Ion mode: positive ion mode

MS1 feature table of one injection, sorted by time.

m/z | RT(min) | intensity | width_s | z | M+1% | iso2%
158.959 | 13.11 | 4.3e1 | 8 | - | - | -
186.969 | 13.11 | 3.8e1 | 18 | - | - | -
465.204 | 13.11 | 2.3e1 | 3 | - | - | -
335.250 | 13.11 | 2.1e1 | 5 | - | - | -
117.962 | 13.11 | 1.9e1 | 2 | - | - | -
341.260 | 13.12 | 6.2e1 | 3 | - | - | -
112.512 | 13.12 | 3.0e1 | 3 | - | - | -
101.069 | 13.12 | 1.9e1 | 9 | - | - | -
182.962 | 13.13 | 4.9e1 | 6 | - | - | -
140.991 | 13.14 | 4.2e1 | 23 | - | - | -
223.985 | 13.15 | 3.1e1 | 10 | - | - | -
531.253 | 13.17 | 6.8e1 | 6 | - | - | -
526.416 | 13.18 | 3.0e1 | 6 | - | - | -
565.198 | 13.18 | 2.7e1 | 5 | - | - | -
487.359 | 13.18 | 2.3e1 | 4 | - | - | -
531.371 | 13.19 | 4.4e1 | 4 | - | - | -
158.963 | 13.19 | 4.0e1 | 6 | - | - | -
165.988 | 13.20 | 2.0e1 | 5 | - | - | -
100.011 | 13.20 | 1.9e1 | 10 | - | - | -
341.260 | 13.21 | 4.2e1 | 5 | - | - | -
115.962 | 13.21 | 3.5e1 | 25 | - | - | -
165.983 | 13.21 | 2.4e1 | 5 | - | - | -
338.275 | 13.22 | 6.4e1 | 8 | - | - | -
491.166 | 13.23 | 3.4e1 | 3 | - | - | -
110.016 | 13.24 | 3.0e1 | 16 | - | - | -
101.072 | 13.24 | 1.9e1 | 6 | - | - | -
243.886 | 13.25 | 2.7e1 | 6 | - | - | -
137.961 | 13.25 | 1.8e1 | 16 | - | - | -
493.157 | 13.26 | 2.7e1 | 3 | - | - | -
140.952 | 13.27 | 1.7e1 | 5 | - | - | -
457.219 | 13.29 | 8.0e1 | 5 | - | - | -
182.959 | 13.29 | 4.4e1 | 3 | - | - | -
263.237 | 13.29 | 3.5e1 | 6 | - | - | -
435.246 | 13.29 | 5.8e1 | 3 | - | - | -
418.231 | 13.29 | 2.7e1 | 5 | - | - | -
184.979 | 13.31 | 5.5e1 | 4 | - | - | -
158.959 | 13.31 | 2.4e1 | 4 | - | - | -
100.011 | 13.31 | 2.1e1 | 10 | - | - | -
487.352 | 13.32 | 5.1e1 | 21 | - | - | -
145.950 | 13.32 | 2.9e1 | 7 | - | - | -
140.995 | 13.34 | 4.5e1 | 9 | - | - | -
141.956 | 13.34 | 4.0e1 | 5 | - | - | -
113.013 | 13.34 | 3.0e1 | 12 | - | - | -
341.260 | 13.34 | 2.3e1 | 6 | - | - | -
141.980 | 13.35 | 4.7e1 | 7 | - | - | -
489.164 | 13.35 | 2.0e1 | 5 | - | - | -
338.272 | 13.36 | 6.5e1 | 4 | - | - | -
143.958 | 13.37 | 6.5e1 | 35 | - | - | -
154.969 | 13.37 | 2.7e1 | 13 | - | - | -
112.515 | 13.38 | 2.9e1 | 16 | - | - | -
418.247 | 13.38 | 2.3e1 | 5 | - | - | -
139.986 | 13.39 | 7.9e1 | 79 | - | - | -
491.168 | 13.39 | 5.8e1 | 6 | - | - | -
141.952 | 13.39 | 2.8e1 | 5 | - | - | -
110.016 | 13.40 | 3.3e1 | 26 | - | - | -
155.004 | 13.40 | 1.7e1 | 4 | - | - | -
435.244 | 13.41 | 6.3e1 | 8 | - | - | -
243.880 | 13.41 | 3.6e1 | 8 | - | - | -
263.232 | 13.41 | 3.4e1 | 7 | - | - | -
111.518 | 13.43 | 5.8e1 | 48 | - | - | -
526.414 | 13.45 | 1.8e1 | 5 | - | - | -
223.984 | 13.45 | 3.3e1 | 9 | - | - | -
113.013 | 13.46 | 3.5e1 | 27 | - | - | -
491.154 | 13.49 | 3.6e1 | 6 | - | - | -
145.954 | 13.50 | 2.5e1 | 5 | - | - | -
241.880 | 13.50 | 2.3e1 | 11 | - | - | -
110.019 | 13.51 | 2.3e1 | 8 | - | - | -
101.067 | 13.52 | 2.3e1 | 5 | - | - | -
443.323 | 13.53 | 5.7e1 | 12 | - | - | -
270.095 | 13.53 | 4.8e1 | 5 | - | - | -
290.610 | 13.53 | 2.3e1 | 3 | - | - | -
466.257 | 13.54 | 3.0e1 | 6 | - | - | -
531.258 | 13.54 | 2.7e1 | 8 | - | - | -
165.985 | 13.54 | 2.2e1 | 4 | - | - | -
157.083 | 13.54 | 1.9e1 | 6 | - | - | -
537.165 | 13.55 | 2.4e1 | 6 | - | - | -
263.233 | 13.55 | 1.8e1 | 3 | - | - | -
186.974 | 13.56 | 3.5e1 | 9 | - | - | -
466.249 | 13.56 | 4.6e1 | 5 | - | - | -
487.343 | 13.56 | 3.1e1 | 5 | - | - | -
291.602 | 13.56 | 1.9e1 | 6 | - | - | -
491.267 | 13.57 | 3.6e1 | 9 | - | - | -
966.520 | 13.58 | 2.0e1 | 4 | - | - | -
143.956 | 13.59 | 5.1e1 | 10 | - | - | -
223.980 | 13.59 | 3.4e1 | 4 | - | - | -
491.263 | 13.60 | 4.5e1 | 4 | - | - | -
540.179 | 13.60 | 3.6e1 | 7 | - | - | -
115.962 | 13.60 | 3.1e1 | 19 | - | - | -
509.278 | 13.60 | 2.2e1 | 5 | - | - | -
338.271 | 13.60 | 2.2e1 | 5 | - | - | -
186.981 | 13.61 | 2.9e1 | 4 | - | - | -
139.985 | 13.61 | 7.8e1 | 12 | - | - | -
506.248 | 13.63 | 8.4e1 | 10 | - | - | -
457.227 | 13.63 | 3.9e1 | 4 | - | - | -
145.950 | 13.63 | 2.5e1 | 6 | - | - | -
158.963 | 13.63 | 2.1e1 | 9 | - | - | -
270.090 | 13.64 | 7.1e1 | 13 | - | - | -
537.173 | 13.64 | 3.6e1 | 4 | - | - | -
578.183 | 13.64 | 3.5e1 | 15 | - | - | -
113.964 | 13.64 | 2.2e1 | 5 | - | - | -
534.265 | 13.64 | 2.1e1 | 7 | - | - | -
965.509 | 13.65 | 3.7e1 | 7 | - | - | -
443.319 | 13.65 | 3.4e1 | 5 | - | - | -
243.883 | 13.65 | 3.1e1 | 7 | - | - | -
541.172 | 13.66 | 5.1e1 | 5 | - | - | -
473.252 | 13.66 | 3.2e1 | 4 | - | - | -
270.595 | 13.67 | 2.0e1 | 3 | - | - | -
540.184 | 13.67 | 4.9e1 | 4 | - | - | -
186.971 | 13.68 | 3.9e1 | 7 | - | - | -
537.186 | 13.68 | 3.1e1 | 6 | 1 | 52 | -
966.533 | 13.68 | 2.7e1 | 8 | - | - | -
145.954 | 13.68 | 2.4e1 | 5 | - | - | -
489.211 | 13.69 | 2.0e1 | 7 | - | - | -
448.250 | 13.71 | 4.6e1 | 12 | - | - | -
141.978 | 13.71 | 4.1e1 | 5 | - | - | -
536.177 | 13.72 | 3.2e1 | 7 | - | - | -
511.213 | 13.72 | 2.7e1 | 6 | - | - | -
527.225 | 13.72 | 2.6e1 | 4 | - | - | -
639.112 | 13.72 | 2.0e1 | 7 | - | - | -
540.176 | 13.72 | 3.9e1 | 4 | - | - | -
115.961 | 13.72 | 2.9e1 | 6 | - | - | -
263.237 | 13.72 | 2.4e1 | 5 | - | - | -
336.323 | 13.73 | 6.7e1 | 5 | - | - | -
291.606 | 13.73 | 1.8e1 | 5 | - | - | -
506.251 | 13.74 | 8.5e1 | 7 | - | - | -
483.262 | 13.74 | 8.3e1 | 17 | - | - | -
290.607 | 13.74 | 4.2e1 | 11 | 2 | 34 | -
271.088 | 13.74 | 3.4e1 | 13 | 2 | 26 | -
399.297 | 13.74 | 2.6e1 | 10 | - | - | -
112.517 | 13.75 | 4.2e1 | 13 | - | - | -
277.215 | 13.75 | 1.7e1 | 5 | - | - | -
443.327 | 13.76 | 2.8e1 | 8 | - | - | -
141.955 | 13.76 | 2.8e1 | 5 | - | - | -
417.238 | 13.77 | 5.6e1 | 6 | - | - | -
376.314 | 13.77 | 3.2e1 | 7 | - | - | -
101.065 | 13.77 | 1.9e1 | 5 | - | - | -
966.508 | 13.78 | 2.1e1 | 3 | - | - | -
473.262 | 13.79 | 3.8e1 | 5 | - | - | -
399.307 | 13.79 | 3.4e1 | 5 | - | - | -
517.366 | 13.79 | 2.4e1 | 6 | - | - | -
417.228 | 13.80 | 7.2e1 | 5 | - | - | -
507.255 | 13.80 | 2.1e1 | 7 | - | - | -
100.008 | 13.80 | 1.9e1 | 9 | - | - | -
509.281 | 13.81 | 3.8e1 | 13 | - | - | -
336.324 | 13.81 | 3.4e1 | 3 | - | - | -
145.959 | 13.81 | 2.6e1 | 5 | - | - | -
580.196 | 13.81 | 2.0e1 | 5 | - | - | -
140.993 | 13.82 | 4.3e1 | 8 | - | - | -
270.595 | 13.82 | 2.0e1 | 3 | - | - | -
965.522 | 13.83 | 4.7e1 | 25 | - | - | -
578.191 | 13.83 | 3.8e1 | 6 | - | - | -
223.985 | 13.83 | 3.8e1 | 15 | - | - | -
115.963 | 13.83 | 3.6e1 | 16 | - | - | -
337.266 | 13.84 | 7.4e1 | 3 | - | - | -
302.972 | 13.84 | 6.3e1 | 23 | - | - | -
473.257 | 13.84 | 2.7e1 | 7 | - | - | -
639.113 | 13.84 | 2.3e1 | 3 | - | - | -
154.964 | 13.84 | 2.2e1 | 5 | - | - | -
417.235 | 13.85 | 6.5e1 | 10 | - | - | -
466.252 | 13.85 | 6.5e1 | 5 | - | - | -
290.607 | 13.85 | 4.2e1 | 11 | - | - | -
509.271 | 13.85 | 2.3e1 | 4 | - | - | -
542.179 | 13.85 | 1.8e1 | 9 | - | - | -
270.090 | 13.86 | 6.2e1 | 11 | - | - | -
917.501 | 13.86 | 1.9e1 | 6 | - | - | -
290.607 | 13.87 | 4.2e1 | 11 | - | - | -
536.170 | 13.87 | 2.1e1 | 5 | - | - | -
965.506 | 13.88 | 5.2e1 | 4 | 1 | 55 | -
448.253 | 13.88 | 4.4e1 | 8 | - | - | -
304.973 | 13.88 | 3.0e1 | 6 | - | - | -
483.259 | 13.89 | 8.7e1 | 9 | - | - | -
113.016 | 13.89 | 2.8e1 | 5 | - | - | -
491.162 | 13.89 | 2.1e1 | 6 | - | - | -
987.478 | 13.89 | 2.6e1 | 10 | - | - | -
142.988 | 13.91 | 2.0e1 | 14 | - | - | -
154.966 | 13.91 | 2.0e1 | 8 | - | - | -
165.985 | 13.92 | 2.2e1 | 8 | - | - | -
145.951 | 13.93 | 2.4e1 | 9 | - | - | -
186.977 | 13.94 | 3.3e1 | 7 | - | - | -
418.229 | 13.94 | 1.7e1 | 6 | - | - | -
140.990 | 13.95 | 4.9e1 | 7 | - | - | -
101.070 | 13.95 | 2.8e1 | 10 | - | - | -
457.229 | 13.99 | 3.7e1 | 4 | - | - | -
165.984 | 14.00 | 2.3e1 | 5 | - | - | -
417.230 | 14.01 | 4.9e1 | 4 | - | - | -
113.013 | 14.01 | 3.6e1 | 32 | - | - | -
223.983 | 14.01 | 3.3e1 | 4 | - | - | -
100.010 | 14.05 | 2.7e1 | 7 | - | - | -
113.965 | 14.05 | 1.9e1 | 11 | - | - | -
115.965 | 14.06 | 3.2e1 | 7 | - | - | -
141.983 | 14.08 | 4.1e1 | 3 | - | - | -
241.880 | 14.08 | 2.5e1 | 6 | - | - | -
619.431 | 14.08 | 1.8e1 | 8 | - | - | -
457.224 | 14.09 | 3.8e1 | 8 | - | - | -
186.974 | 14.09 | 3.3e1 | 6 | - | - | -
141.955 | 14.09 | 2.7e1 | 3 | - | - | -
355.276 | 14.10 | 2.4e1 | 8 | - | - | -
245.877 | 14.10 | 2.1e1 | 6 | - | - | -
142.987 | 14.10 | 1.8e1 | 5 | - | - | -
245.873 | 14.11 | 2.1e1 | 6 | - | - | -
138.972 | 14.11 | 2.5e1 | 7 | - | - | -
338.146 | 14.12 | 2.4e1 | 3 | - | - | -
374.292 | 14.13 | 5.7e1 | 4 | - | - | -
352.315 | 14.14 | 3.9e1 | 7 | - | - | -
141.974 | 14.15 | 5.2e1 | 3 | - | - | -
261.220 | 14.15 | 3.2e1 | 6 | - | - | -
580.562 | 14.15 | 2.1e1 | 4 | - | - | -
333.144 | 14.16 | 4.1e1 | 7 | - | - | -
524.518 | 14.16 | 1.9e1 | 3 | - | - | -
337.143 | 14.17 | 7.4e1 | 8 | - | - | -
142.982 | 14.17 | 1.9e1 | 4 | - | - | -
235.165 | 14.17 | 1.8e1 | 7 | - | - | -
145.952 | 14.18 | 2.7e1 | 5 | - | - | -
478.418 | 14.19 | 1.8e1 | 5 | - | - | -
311.251 | 14.20 | 3.0e1 | 5 | - | - | -
540.534 | 14.20 | 1.8e1 | 10 | - | - | -
478.428 | 14.20 | 1.8e1 | 5 | - | - | -
143.957 | 14.21 | 7.7e1 | 31 | - | - | -
492.443 | 14.21 | 1.9e1 | 5 | - | - | -
184.983 | 14.22 | 7.5e1 | 68 | - | - | -
141.982 | 14.22 | 4.5e1 | 4 | - | - | -
115.962 | 14.22 | 2.9e1 | 17 | - | - | -
733.439 | 14.23 | 5.0e1 | 7 | - | - | -
145.955 | 14.24 | 2.7e1 | 3 | - | - | -
182.959 | 14.25 | 5.3e1 | 13 | - | - | -
337.271 | 14.25 | 3.4e1 | 7 | - | - | -
417.226 | 14.25 | 3.0e1 | 3 | - | - | -
531.386 | 14.26 | 6.2e1 | 8 | - | - | -
711.442 | 14.26 | 2.4e1 | 6 | - | - | -
165.987 | 14.26 | 2.2e1 | 9 | - | - | -
243.884 | 14.27 | 4.3e1 | 3 | - | - | -
158.964 | 14.28 | 1.8e1 | 5 | - | - | -
101.069 | 14.29 | 2.8e1 | 28 | - | - | -
110.016 | 14.30 | 2.6e1 | 22 | - | - | -
492.452 | 14.30 | 2.5e1 | 10 | - | - | -
263.228 | 14.30 | 2.0e1 | 5 | - | - | -
223.986 | 14.31 | 5.1e1 | 12 | - | - | -
592.565 | 14.32 | 2.3e1 | 8 | - | - | -
478.433 | 14.32 | 2.0e1 | 5 | - | - | -
596.609 | 14.32 | 2.0e1 | 5 | - | - | -
568.568 | 14.33 | 1.7e1 | 4 | - | - | -
337.266 | 14.33 | 3.2e1 | 7 | - | - | -
490.433 | 14.33 | 2.3e1 | 3 | - | - | -
487.349 | 14.34 | 4.9e1 | 8 | - | - | -
417.224 | 14.35 | 2.2e1 | 5 | - | - | -
488.364 | 14.35 | 1.7e1 | 6 | - | - | -
186.977 | 14.36 | 3.8e1 | 3 | - | - | -
466.429 | 14.36 | 2.8e1 | 4 | 1 | 37 | -
182.962 | 14.37 | 6.1e1 | 5 | - | - | -
531.387 | 14.37 | 3.1e1 | 3 | - | - | -
590.549 | 14.37 | 2.1e1 | 7 | - | - | -
143.959 | 14.38 | 6.9e1 | 6 | - | - | -
443.326 | 14.38 | 5.7e1 | 13 | - | - | -
243.880 | 14.38 | 5.4e1 | 3 | - | - | -
399.302 | 14.39 | 4.3e1 | 10 | - | - | -
142.989 | 14.39 | 2.5e1 | 7 | - | - | -
100.010 | 14.39 | 2.1e1 | 9 | - | - | -
144.983 | 14.39 | 1.9e1 | 8 | - | - | -
110.017 | 14.39 | 1.8e1 | 4 | - | - | -
536.509 | 14.40 | 2.0e1 | 9 | - | - | -
140.993 | 14.43 | 6.1e1 | 20 | - | - | -
602.559 | 14.43 | 1.7e1 | 4 | - | - | -
466.419 | 14.44 | 2.7e1 | 3 | - | - | -
468.454 | 14.44 | 2.0e1 | 5 | - | - | -
115.963 | 14.44 | 2.7e1 | 4 | - | - | -
566.546 | 14.45 | 2.6e1 | 6 | - | - | -
454.423 | 14.45 | 1.8e1 | 5 | - | - | -
355.282 | 14.46 | 4.5e1 | 8 | - | - | -
506.457 | 14.46 | 2.8e1 | 4 | - | - | -
157.082 | 14.46 | 2.0e1 | 7 | - | - | -
145.953 | 14.47 | 3.4e1 | 17 | - | - | -
508.472 | 14.47 | 3.2e1 | 4 | - | - | -
590.558 | 14.47 | 1.9e1 | 3 | - | - | -
110.015 | 14.48 | 1.9e1 | 5 | - | - | -
552.544 | 14.49 | 2.5e1 | 3 | - | - | -
111.516 | 14.49 | 5.0e1 | 5 | - | - | -
576.535 | 14.49 | 2.8e1 | 4 | - | - | -
636.629 | 14.49 | 2.2e1 | 5 | 1 | 56 | -
470.467 | 14.49 | 1.7e1 | 7 | - | - | -
492.446 | 14.50 | 2.4e1 | 5 | - | - | -
579.562 | 14.51 | 1.8e1 | 6 | - | - | -
537.181 | 14.52 | 2.1e1 | 3 | - | - | -
548.511 | 14.52 | 2.0e1 | 7 | - | - | -
538.506 | 14.53 | 2.6e1 | 4 | - | - | -
604.565 | 14.53 | 2.5e1 | 9 | - | - | -
596.599 | 14.53 | 2.2e1 | 10 | - | - | -
417.239 | 14.53 | 1.9e1 | 8 | - | - | -
271.092 | 14.54 | 3.0e1 | 7 | - | - | -
594.585 | 14.54 | 2.7e1 | 8 | - | - | -
588.533 | 14.54 | 1.9e1 | 4 | - | - | -
602.555 | 14.54 | 1.9e1 | 4 | - | - | -
532.467 | 14.54 | 1.9e1 | 6 | - | - | -
494.462 | 14.54 | 2.6e1 | 15 | - | - | -
113.013 | 14.55 | 3.3e1 | 17 | - | - | -
468.445 | 14.55 | 3.1e1 | 6 | - | - | -
520.479 | 14.55 | 2.9e1 | 8 | - | - | -
546.481 | 14.56 | 2.0e1 | 4 | - | - | -
140.990 | 14.57 | 4.4e1 | 3 | - | - | -
504.455 | 14.57 | 2.6e1 | 10 | - | - | -
632.609 | 14.57 | 2.5e1 | 4 | - | - | -
590.551 | 14.57 | 2.2e1 | 4 | - | - | -
506.467 | 14.58 | 2.8e1 | 6 | - | - | -
552.550 | 14.58 | 2.7e1 | 7 | - | - | -
607.163 | 14.58 | 2.1e1 | 9 | - | - | -
676.642 | 14.58 | 1.8e1 | 5 | - | - | -
494.456 | 14.60 | 3.4e1 | 5 | - | - | -
186.979 | 14.60 | 3.0e1 | 8 | - | - | -
576.546 | 14.60 | 2.5e1 | 4 | - | - | -
510.486 | 14.60 | 2.4e1 | 4 | - | - | -
487.350 | 14.60 | 2.3e1 | 8 | - | - | -
582.580 | 14.60 | 2.5e1 | 4 | - | - | -
568.563 | 14.60 | 2.3e1 | 4 | - | - | -
543.179 | 14.60 | 1.9e1 | 4 | - | - | -
538.531 | 14.61 | 2.9e1 | 3 | - | - | -
457.224 | 14.61 | 2.2e1 | 8 | - | - | -
443.329 | 14.61 | 2.0e1 | 7 | - | - | -
257.267 | 14.62 | 6.0e1 | 4 | - | - | -
527.224 | 14.62 | 3.8e1 | 11 | - | - | -
101.068 | 14.62 | 3.2e1 | 13 | - | - | -
580.570 | 14.62 | 2.6e1 | 4 | - | - | -
182.960 | 14.63 | 5.5e1 | 19 | - | - | -
522.500 | 14.63 | 3.3e1 | 5 | - | - | -
466.422 | 14.63 | 2.9e1 | 7 | - | - | -
540.533 | 14.63 | 2.7e1 | 9 | - | - | -
630.582 | 14.63 | 2.0e1 | 4 | - | - | -
142.987 | 14.63 | 1.9e1 | 8 | - | - | -
516.444 | 14.63 | 1.8e1 | 5 | - | - | -
506.459 | 14.64 | 3.5e1 | 3 | - | - | -
590.559 | 14.64 | 2.6e1 | 5 | - | - | -
470.461 | 14.64 | 2.4e1 | 6 | - | - | -
321.193 | 14.64 | 2.0e1 | 5 | - | - | -
658.608 | 14.64 | 1.9e1 | 9 | - | - | -
578.191 | 14.65 | 2.6e1 | 6 | - | - | -
591.557 | 14.65 | 1.8e1 | 6 | - | - | -
589.411 | 14.65 | 1.7e1 | 6 | - | - | -
578.559 | 14.65 | 3.3e1 | 5 | - | - | -
588.536 | 14.65 | 2.4e1 | 3 | - | - | -
624.624 | 14.66 | 2.6e1 | 4 | - | - | -
466.435 | 14.67 | 2.6e1 | 5 | - | - | -
654.312 | 14.68 | 6.6e1 | 5 | - | - | -
564.545 | 14.68 | 3.6e1 | 4 | 1 | 42 | -
655.324 | 14.68 | 2.9e1 | 4 | - | - | -
518.457 | 14.68 | 2.7e1 | 5 | - | - | -
115.960 | 14.68 | 2.1e1 | 2 | - | - | -
142.991 | 14.68 | 2.0e1 | 6 | - | - | -
512.500 | 14.69 | 2.8e1 | 3 | - | - | -
467.260 | 14.69 | 2.7e1 | 5 | - | - | -
558.493 | 14.69 | 2.7e1 | 7 | - | - | -
144.978 | 14.69 | 2.2e1 | 6 | - | - | -
655.336 | 14.69 | 2.2e1 | 4 | - | - | -
641.104 | 14.69 | 1.8e1 | 3 | - | - | -
623.615 | 14.69 | 1.8e1 | 4 | - | - | -
618.575 | 14.70 | 3.6e1 | 9 | - | - | -
270.590 | 14.70 | 3.1e1 | 6 | - | - | -
987.519 | 14.70 | 3.0e1 | 4 | 1 | 57 | -
610.607 | 14.70 | 2.8e1 | 4 | - | - | -
580.572 | 14.71 | 3.1e1 | 6 | - | - | -
586.536 | 14.71 | 2.3e1 | 4 | - | - | -
144.983 | 14.71 | 1.9e1 | 5 | - | - | -
456.443 | 14.71 | 1.8e1 | 6 | - | - | -
546.485 | 14.71 | 3.1e1 | 3 | - | - | -
650.631 | 14.71 | 2.5e1 | 6 | - | - | -
494.460 | 14.72 | 4.6e1 | 11 | - | - | -
532.485 | 14.72 | 2.9e1 | 4 | - | - | -
566.547 | 14.73 | 3.8e1 | 5 | - | - | -
568.571 | 14.73 | 3.0e1 | 10 | - | - | -
646.609 | 14.73 | 2.0e1 | 4 | - | - | -
662.645 | 14.73 | 1.9e1 | 10 | - | - | -
628.554 | 14.73 | 1.8e1 | 5 | - | - | -
534.485 | 14.74 | 3.4e1 | 4 | - | - | -
550.527 | 14.74 | 3.4e1 | 3 | - | - | -
578.181 | 14.74 | 2.8e1 | 5 | - | - | -
528.218 | 14.74 | 2.0e1 | 6 | - | - | -
290.601 | 14.75 | 2.9e1 | 13 | - | - | -
101.068 | 14.75 | 2.7e1 | 7 | - | - | -
608.595 | 14.76 | 3.8e1 | 5 | - | - | -
115.964 | 14.76 | 2.6e1 | 8 | - | - | -
632.594 | 14.76 | 2.8e1 | 11 | - | - | -
564.535 | 14.77 | 3.9e1 | 6 | - | - | -
506.457 | 14.78 | 4.7e1 | 7 | - | - | -
594.580 | 14.78 | 3.8e1 | 8 | 1 | 50 | -
511.504 | 14.78 | 2.1e1 | 7 | - | - | -
433.224 | 14.78 | 1.9e1 | 5 | - | - | -
548.510 | 14.79 | 3.8e1 | 5 | - | - | -
965.520 | 14.79 | 3.5e1 | 9 | - | - | -
470.457 | 14.79 | 2.8e1 | 3 | - | - | -
582.585 | 14.79 | 2.8e1 | 5 | - | - | -
302.972 | 14.79 | 2.1e1 | 4 | - | - | -
553.534 | 14.79 | 1.7e1 | 5 | - | - | -
541.178 | 14.80 | 7.4e1 | 10 | - | - | -
540.531 | 14.80 | 3.5e1 | 3 | - | - | -
504.442 | 14.80 | 3.0e1 | 7 | - | - | -
270.595 | 14.80 | 2.6e1 | 3 | - | - | -
478.428 | 14.80 | 2.4e1 | 5 | - | - | -
157.079 | 14.80 | 2.3e1 | 6 | - | - | -
606.581 | 14.81 | 3.8e1 | 5 | - | - | -
618.587 | 14.81 | 2.8e1 | 5 | - | - | -
634.608 | 14.82 | 3.2e1 | 10 | - | - | -
376.316 | 14.82 | 2.5e1 | 6 | - | - | -
525.509 | 14.82 | 2.0e1 | 8 | - | - | -
